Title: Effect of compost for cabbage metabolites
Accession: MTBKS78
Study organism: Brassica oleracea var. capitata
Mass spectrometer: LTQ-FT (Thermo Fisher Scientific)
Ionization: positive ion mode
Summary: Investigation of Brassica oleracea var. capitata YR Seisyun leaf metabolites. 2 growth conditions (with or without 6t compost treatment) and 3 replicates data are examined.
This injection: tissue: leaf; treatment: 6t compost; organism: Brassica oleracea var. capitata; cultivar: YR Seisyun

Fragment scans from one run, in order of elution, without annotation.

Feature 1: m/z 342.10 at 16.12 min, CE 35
180.03 ... 100, 132.05 ... 17, 273.98 ... 13, 162.07 ... 10, 114.14 ... 6, 324.10 ... 5

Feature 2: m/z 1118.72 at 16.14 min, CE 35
667.72 ... 100, 887.17 ... 21, 1091.53 ... 8

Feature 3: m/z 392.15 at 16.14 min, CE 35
245.13 ... 100, 263.11 ... 16, 317.09 ... 6, 374.20 ... 5

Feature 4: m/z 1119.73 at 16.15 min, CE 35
942.64 ... 100, 1016.76 ... 85, 888.16 ... 56

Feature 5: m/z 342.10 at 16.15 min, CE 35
180.02 ... 100, 274.11 ... 19, 132.10 ... 12, 162.07 ... 10, 163.05 ... 9, 114.14 ... 8, 324.18 ... 7, 324.85 ... 6

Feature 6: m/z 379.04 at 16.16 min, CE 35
311.03 ... 100, 310.11 ... 40

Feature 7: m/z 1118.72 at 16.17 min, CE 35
668.22 ... 100

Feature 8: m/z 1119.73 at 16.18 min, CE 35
799.25 ... 100, 775.84 ... 79, 990.21 ... 64, 781.90 ... 60, 649.01 ... 36

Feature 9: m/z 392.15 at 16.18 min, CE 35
245.11 ... 100, 263.01 ... 14, 317.21 ... 6, 374.10 ... 5

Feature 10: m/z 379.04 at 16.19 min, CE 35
310.97 ... 100, 309.95 ... 32

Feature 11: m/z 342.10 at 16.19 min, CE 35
180.03 ... 100, 324.60 ... 39, 163.01 ... 27, 273.96 ... 27, 132.15 ... 14, 162.24 ... 13, 117.16 ... 7, 114.09 ... 6, 323.51 ... 4

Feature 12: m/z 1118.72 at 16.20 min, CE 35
1086.53 ... 100, 722.71 ... 54, 819.49 ... 43, 652.50 ... 33
